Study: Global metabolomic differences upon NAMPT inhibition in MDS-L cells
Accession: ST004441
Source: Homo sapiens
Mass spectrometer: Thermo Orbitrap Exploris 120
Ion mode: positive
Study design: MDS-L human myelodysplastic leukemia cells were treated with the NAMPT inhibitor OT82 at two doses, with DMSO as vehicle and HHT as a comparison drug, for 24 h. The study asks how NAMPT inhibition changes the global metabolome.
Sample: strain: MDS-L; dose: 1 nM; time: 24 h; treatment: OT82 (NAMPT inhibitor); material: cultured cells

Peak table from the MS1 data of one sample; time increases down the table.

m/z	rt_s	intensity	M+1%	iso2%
292.877	104	4.7e4	-	-
150.458	104	4.2e4	-	-
188.979	104	2.9e4	-	-
354.932	104	2.8e4	-	-
142.967	104	2.7e4	-	-
270.910	104	6.6e4	-	-
384.772	104	4.3e4	-	-
145.930	104	4.1e4	-	-
135.970	104	3.3e4	-	-
143.070	104	2.8e4	-	-
256.850	104	1.5e5	43	-
110.522	104	1.3e5	-	-
170.469	104	9.5e4	-	-
238.431	104	9.3e4	-	-
302.196	104	5.3e4	-	-
100.112	104	4.7e4	-	-
157.964	104	4.6e4	-	-
154.475	104	4.4e4	-	-
285.400	104	4.4e4	-	-
304.887	104	3.0e4	-	-
287.889	104	2.9e4	-	-
304.384	104	2.9e4	-	-
709.648	104	4.0e5	-	-
827.756	104	3.5e5	63	-
621.570	104	3.3e5	-	-
263.684	104	1.7e5	-	-
227.983	104	1.4e5	-	-
267.784	104	1.4e5	-	-
334.730	104	9.0e4	-	-
263.935	104	9.0e4	-	-
351.243	104	7.3e4	-	-
101.010	104	6.2e4	-	-
169.977	104	6.0e4	-	-
184.058	104	5.2e4	-	-
490.817	104	5.0e4	-	-
365.194	104	4.9e4	-	-
302.886	104	4.9e4	-	-
155.070	104	4.5e4	-	-
217.105	105	4.8e5	-	-
621.319	105	4.8e5	-	-
831.090	105	4.7e5	-	-
710.365	105	4.2e5	-	-
232.154	105	3.9e5	-	-
623.318	105	3.5e5	-	-
623.444	105	3.5e5	-	-
621.444	105	3.5e5	-	-
623.193	105	3.0e5	42	-
621.194	105	2.9e5	-	-
706.084	105	2.9e5	-	-
706.226	105	2.5e5	-	-
623.569	105	2.4e5	-	-
711.933	105	2.2e5	-	-
195.123	105	2.2e5	-	-
705.939	105	2.1e5	-	-
830.421	105	2.0e5	70	-
324.420	105	1.3e5	-	-
267.985	105	1.0e5	-	-
252.678	105	9.6e4	-	-
166.086	105	9.1e4	-	-
334.479	105	7.8e4	-	-
192.138	105	7.4e4	-	-
178.991	105	6.7e4	-	-
107.020	105	5.0e4	-	-
173.030	105	4.7e4	-	-
102.509	105	4.5e4	-	-
116.524	105	3.5e4	-	-
146.981	105	3.0e4	-	-
708.512	105	1.9e5	-	-
826.262	105	1.8e5	-	-
708.368	105	1.6e5	-	-
708.655	105	1.6e5	-	-
195.993	105	1.4e5	-	-
618.074	105	9.3e4	-	-
317.882	105	6.6e4	-	-
120.526	105	5.5e4	-	-
314.092	105	1.6e5	-	-
304.865	105	7.1e4	-	-
95.044	105	3.2e4	-	-
292.192	106	4.3e5	-	-
292.443	106	2.9e5	-	-
290.791	106	2.5e5	-	-
290.591	106	2.4e5	-	-
256.176	106	2.4e5	-	-
347.427	106	2.3e5	-	-
176.074	106	2.3e5	-	-
347.226	106	2.2e5	-	-
362.987	106	2.0e5	-	-
363.238	106	1.8e5	-	-
347.628	106	1.6e5	-	-
146.118	106	1.1e5	-	-
337.054	106	9.4e4	-	-
290.992	106	9.3e4	-	-
160.097	106	3.7e4	-	-
294.861	106	4.9e5	44	-
441.788	106	1.3e5	-	-
261.144	106	1.2e5	-	-
289.690	106	1.1e5	-	-
336.887	106	1.0e5	-	-
101.012	106	8.1e4	-	-
336.720	106	7.0e4	-	-
183.989	106	4.3e4	-	-
391.495	106	1.7e5	-	-
319.399	106	1.5e5	-	-
119.528	106	1.4e5	-	-
116.962	106	8.1e4	-	-
112.967	106	6.6e4	-	-
224.128	106	4.5e4	-	-
217.998	106	3.7e4	-	-
283.175	106	3.7e5	-	-
300.201	106	3.6e5	-	-
320.951	106	2.4e5	-	-
313.397	106	1.9e5	-	-
370.233	106	1.6e5	-	-
80.050	106	1.5e5	-	-
117.960	106	1.5e5	-	-
328.203	106	1.2e5	-	-
157.989	106	1.1e5	-	-
114.074	106	1.0e5	-	-
328.453	106	9.8e4	-	-
115.076	106	8.2e4	-	-
83.061	106	7.0e4	-	-
140.068	106	6.7e4	-	-
319.600	106	4.3e4	-	-
305.157	107	2.9e5	-	-
320.700	107	2.3e5	-	-
110.522	107	2.0e5	-	-
342.875	107	1.2e5	-	-
180.102	107	1.1e5	-	-
158.986	107	1.0e5	-	-
139.988	107	9.2e4	-	-
99.081	107	7.3e4	-	-
213.076	107	5.5e4	-	-
147.031	107	5.3e4	-	-
169.086	107	4.8e4	-	-
157.084	107	4.1e5	-	-
344.228	107	3.9e5	-	-
349.183	107	1.6e5	-	-
109.023	107	1.4e5	-	-
426.218	107	1.1e5	-	-
316.212	107	3.0e5	-	-
952.855	107	2.8e5	-	-
246.170	107	2.8e5	-	-
830.509	107	2.2e5	-	-
766.932	107	2.1e5	-	-
227.089	107	1.8e5	-	-
135.102	107	1.7e5	-	-
109.522	107	1.7e5	-	-
766.621	107	1.6e5	-	-
327.201	107	1.3e5	-	-
225.110	107	1.3e5	-	-
952.633	107	4.9e5	-	-
659.902	107	4.8e5	-	-
779.337	107	4.8e5	-	-
857.271	107	4.4e5	56	-
388.254	107	4.4e5	-	-
952.522	107	4.3e5	-	-
857.572	107	4.3e5	-	-
779.884	107	4.2e5	-	-
857.170	107	3.2e5	127	-
715.062	107	3.1e5	-	-
659.980	107	3.1e5	-	-
788.879	107	2.8e5	-	-
952.412	107	2.7e5	108	-
779.976	107	2.5e5	-	-
788.812	107	2.5e5	-	-
712.009	107	2.2e5	-	-
714.394	107	2.2e5	-	-
789.011	107	2.1e5	-	-
660.057	107	1.9e5	-	-
766.854	107	1.8e5	-	-
660.133	107	1.8e5	-	-
830.426	107	1.6e5	-	-
108.518	107	1.6e5	-	-
393.210	107	1.4e5	-	-
712.079	107	1.4e5	-	-
779.793	108	4.6e5	-	-
714.978	108	4.2e5	-	-
659.671	108	4.2e5	-	-
659.594	108	3.8e5	-	-
788.946	108	3.4e5	-	-
432.280	108	3.3e5	-	-
845.084	108	3.0e5	-	-
789.079	108	2.3e5	-	-
739.699	108	2.0e5	-	-
845.370	108	2.0e5	-	-
932.826	108	1.7e5	-	-
789.145	108	1.7e5	-	-
933.000	108	4.7e5	-	-
932.942	108	3.5e5	-	-
932.884	108	2.9e5	-	-
933.118	108	2.6e5	-	-
476.307	108	2.3e5	-	-
932.766	108	2.2e5	-	-
881.337	108	2.0e5	-	-
721.289	109	2.2e5	-	-
215.125	109	4.8e5	-	-
829.773	109	3.4e5	-	-
114.092	109	2.8e5	-	-
385.220	110	2.7e5	-	-
363.238	110	2.6e5	-	-
